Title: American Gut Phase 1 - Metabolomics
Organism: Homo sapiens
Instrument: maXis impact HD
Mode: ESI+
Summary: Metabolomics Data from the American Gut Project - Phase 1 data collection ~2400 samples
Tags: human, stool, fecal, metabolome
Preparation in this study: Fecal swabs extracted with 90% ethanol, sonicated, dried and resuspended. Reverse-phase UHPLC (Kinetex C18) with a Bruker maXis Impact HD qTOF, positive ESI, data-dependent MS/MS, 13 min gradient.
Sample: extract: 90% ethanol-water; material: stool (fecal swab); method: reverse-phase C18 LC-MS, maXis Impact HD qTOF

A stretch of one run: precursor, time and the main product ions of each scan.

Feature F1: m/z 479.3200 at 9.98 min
strong (>30%): 479.3217
medium (5-30%): 98.9822 124.9375 267.1667 311.1348
weak (<5%): 81.0289 87.0409 142.9461 143.0692 167.1044 233.1833 241.1419 246.7661 269.1690 282.2743 308.9783 341.7836 345.2463 353.3388 400.2287 411.1846 415.2573 434.9607 435.3642 436.3584 436.9573 444.7962 463.2253 477.2126 477.2657

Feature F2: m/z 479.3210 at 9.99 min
strong (>30%): 479.3243
medium (5-30%): 98.9830 311.1332
weak (<5%): 90.9745 103.0403 116.9939 124.9378 140.9700 142.9494 151.0710 181.7892 187.0051 188.0672 206.9362 216.9161 227.1973 311.3057 312.1379 326.6698 343.2120 355.2489 399.9876 410.9975 436.3625 437.3553 439.0124 455.0204 464.3979 473.5619 476.2339 476.2743 476.3183 477.2633 477.3818

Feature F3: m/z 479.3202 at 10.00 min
strong (>30%): 479.3231
medium (5-30%): 98.9841 124.9366
weak (<5%): 116.9953 146.0695 156.0711 170.9278 197.1911 243.9662 246.9908 249.1015 267.1763 283.1694 283.2584 295.7777 311.1318 312.7865 325.1321 329.1527 363.3175 376.8756 392.7953 407.1894 422.9788 423.8673 435.3709 436.2613 436.3588 436.4928 441.0826 459.2558 465.3725 475.3612 477.2455

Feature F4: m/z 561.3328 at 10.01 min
strong (>30%): 559.3785 559.5121 561.3272
medium (5-30%): 264.2673 310.2991 395.0724 479.3364 546.5201
weak (<5%): 83.0832 87.0438 109.0987 182.1959 186.0859 226.1114 231.1214 242.2885 243.1532 247.7435 263.0486 265.2815 283.1485 311.2899 360.1698 363.1823 387.2375 422.9531 461.8721 485.5244 493.0427 505.3643 515.3171 517.3087 519.2801 547.5338 558.3857 559.2736

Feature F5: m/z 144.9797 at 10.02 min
strong (>30%): 121.9651 131.9592 144.9809
medium (5-30%): 122.9688
weak (<5%): 123.9759 131.9369

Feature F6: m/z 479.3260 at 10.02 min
strong (>30%): 479.3224
medium (5-30%): 98.9830 124.9366
weak (<5%): 142.9383 186.0695 243.1355 252.9624 256.3076 267.1632 283.1766 302.1292 311.1044 311.1393 311.7650 330.7150 356.4028 359.2260 359.2537 362.9715 382.3314 392.0886 413.1139 431.1549 440.3130 471.9918 477.2861 477.3194

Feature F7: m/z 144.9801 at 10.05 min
strong (>30%): 121.9646 131.9592 144.9813
weak (<5%): 132.9636

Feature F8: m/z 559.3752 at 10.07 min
strong (>30%): 559.3821
medium (5-30%): 87.0430 417.2545 515.3161 516.3300 556.3548 557.3712
weak (<5%): 123.0573 124.0867 164.1126 177.1597 203.1139 226.9534 248.1017 267.1739 280.2740 320.2120 347.1730 372.1062 392.9756 465.3635 474.9761 493.3355 519.2559 532.6423 540.3558 541.4108 556.2270 557.4523 557.4945

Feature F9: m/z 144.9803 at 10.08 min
strong (>30%): 121.9650 144.9811
medium (5-30%): 131.9603
weak (<5%): 121.9884

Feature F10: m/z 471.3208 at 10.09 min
strong (>30%): 82.9443 129.0678 218.9279 283.1631 287.1141 301.0223 303.1506 336.9938 338.1440 339.1638 361.7097 405.2161 409.1820 422.9834 423.3584 469.3498 469.4685

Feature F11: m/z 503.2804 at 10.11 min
strong (>30%): 503.2811
medium (5-30%): 87.0433 258.1624 444.2758 447.2819 457.2701 498.8926 501.2124 501.3753
weak (<5%): 190.0183 198.0913 210.8575 219.1171 260.0567 263.0120 263.1717 337.9527 353.2332 357.1926 419.4060 437.0205 437.1836 459.3410 469.8652 475.2676 500.3188 500.4551 501.3021 501.5362

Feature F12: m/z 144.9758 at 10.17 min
strong (>30%): 121.9647 131.9601
medium (5-30%): 103.9545 123.9626
weak (<5%): 122.9630 127.9742 131.9131 132.9589

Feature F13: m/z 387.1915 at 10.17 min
strong (>30%): 385.2586
medium (5-30%): 90.9756 214.0736 242.2820 318.9900 320.2244 341.1919 343.2197 385.1774

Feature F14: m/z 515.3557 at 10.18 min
strong (>30%): 515.3569
medium (5-30%): 102.0627 133.0855 275.2810 405.8434 430.7998 479.3407 495.4041 497.6512 512.5087 513.3259 513.5067
weak (<5%): 119.9539 138.9801 190.8929 204.1792 262.1216 302.1517 311.1541 328.3181 345.8941 348.9838 413.2425 422.3546 446.9890 457.3475 467.3040 467.3372 481.2035 483.1213 495.3558 512.3642 512.4572 513.3569

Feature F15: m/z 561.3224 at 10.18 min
strong (>30%): 559.3787 561.3257
medium (5-30%): 216.9273 394.9877 416.6714 479.3247 515.3134 546.5203 557.3928 559.5178
weak (<5%): 167.0355 178.0982 238.0807 249.1314 258.1019 280.2628 291.9489 299.2995 312.9174 457.2765 458.2929 473.2790 487.3579 495.9881 517.3330 558.4336 559.1101

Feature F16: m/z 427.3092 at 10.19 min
strong (>30%): 427.3033
medium (5-30%): 90.9776 382.2868 425.2030
weak (<5%): 81.0695 158.9592 248.1687 298.9792 359.0606 384.3632 408.1404 411.2630 424.4555 425.1755 425.2684

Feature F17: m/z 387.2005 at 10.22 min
strong (>30%): 387.1958
medium (5-30%): 341.1931 385.2662 385.2837
weak (<5%): 205.1741 218.9313 226.1044 252.0146 273.0907 299.0526 299.1461 313.1969 323.1562 346.2273 372.2254 385.1870

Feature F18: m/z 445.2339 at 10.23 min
strong (>30%): 445.2373
medium (5-30%): 399.2375 400.2408 401.0164 443.3343
weak (<5%): 140.0666 187.0366 206.0090 258.9308 271.0296 295.1890 342.2096 363.1608 382.9704 396.9687 399.3341 403.1944 443.1230

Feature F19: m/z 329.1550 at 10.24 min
strong (>30%): 329.1522
medium (5-30%): 90.9761 158.9596 162.9968 172.1168 210.9161 221.1357 262.8911 283.1636 286.9949 310.2691 327.1950 327.3932

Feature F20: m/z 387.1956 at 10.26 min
strong (>30%): 385.2609 387.2001
medium (5-30%): 341.1946
weak (<5%): 82.9466 133.0826 193.0447 206.8893 241.0714 281.2493 283.1519 339.3358 382.1149 385.1746

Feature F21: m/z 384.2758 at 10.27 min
strong (>30%): 203.1296 341.1953 382.4407
medium (5-30%): 80.9437 87.0425 102.1344 106.9653 216.9231 227.0825 267.1685 301.9570 304.9855 337.2222 339.2511 341.0042 363.9112 364.2145 382.2331 382.3343 382.4071

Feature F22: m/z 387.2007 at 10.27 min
strong (>30%): 385.2533
medium (5-30%): 148.9354 189.0503 218.9200 254.0939 283.1463 284.1518 333.1941 340.8193 342.1942 371.2334 385.2179

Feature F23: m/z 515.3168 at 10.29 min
strong (>30%): 87.0421 256.2640 341.1655 422.8266 448.9880 469.3223 471.2535 479.3208 497.4045 504.1922 512.5035 513.3120 513.3845
medium (5-30%): 197.0825 312.3049 376.9656 468.3489 511.1357 513.3464 513.5026

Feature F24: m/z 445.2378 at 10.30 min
strong (>30%): 445.2426
medium (5-30%): 266.7915 399.2365 443.3275
weak (<5%): 87.0447 187.0280 194.1605 216.9259 226.1072 227.1996 341.1795 369.0786 378.1084 378.9880 400.2220 442.3982 442.4274 442.9832 443.2426

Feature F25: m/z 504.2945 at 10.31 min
strong (>30%): 137.1336 224.0410 256.0528 277.2167 437.1845 439.2466 446.2523 457.2839 468.3262 501.3797 502.3477 502.3874
medium (5-30%): 367.2473 435.0978 445.1888 447.3119

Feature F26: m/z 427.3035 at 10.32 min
strong (>30%): 427.3047
medium (5-30%): 90.9753 107.0867 159.9699 356.9156 371.1593 425.2942
weak (<5%): 115.0727 225.0383 369.1590 383.2720 386.9896 387.9866 425.1949

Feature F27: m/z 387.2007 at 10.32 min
strong (>30%): 387.1988
medium (5-30%): 341.1879 385.2576 385.2947
weak (<5%): 128.0718 168.0782 204.0608 216.9290 251.1284 284.8090 299.9695 345.0075

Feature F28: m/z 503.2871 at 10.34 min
strong (>30%): 503.2852
medium (5-30%): 285.1272 288.0519 457.2885 501.2935 501.3413
weak (<5%): 89.0583 98.9845 169.0999 276.2070 354.2394 399.2331 415.2646 418.9511 437.2009 456.9225 458.2750 500.3740 500.4538 500.5236

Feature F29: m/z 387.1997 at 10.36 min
strong (>30%): 387.2011
medium (5-30%): 283.1522 286.1304 341.1911 385.2578 385.2919
weak (<5%): 193.1377 216.9135 237.1904 293.1972 317.0041 338.3344 339.3402 350.3093 385.2148 385.4058

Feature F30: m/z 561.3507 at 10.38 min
strong (>30%): 559.3839 559.5205
medium (5-30%): 124.0875 200.0216 457.2907 515.3177
weak (<5%): 87.0919 99.0887 147.1168 175.1291 283.2823 304.2342 310.3040 358.1996 402.9229 416.8062 481.8191 499.3545 507.1936 516.3219 518.0768 519.3519 537.5728 543.4921 546.5507 559.3223
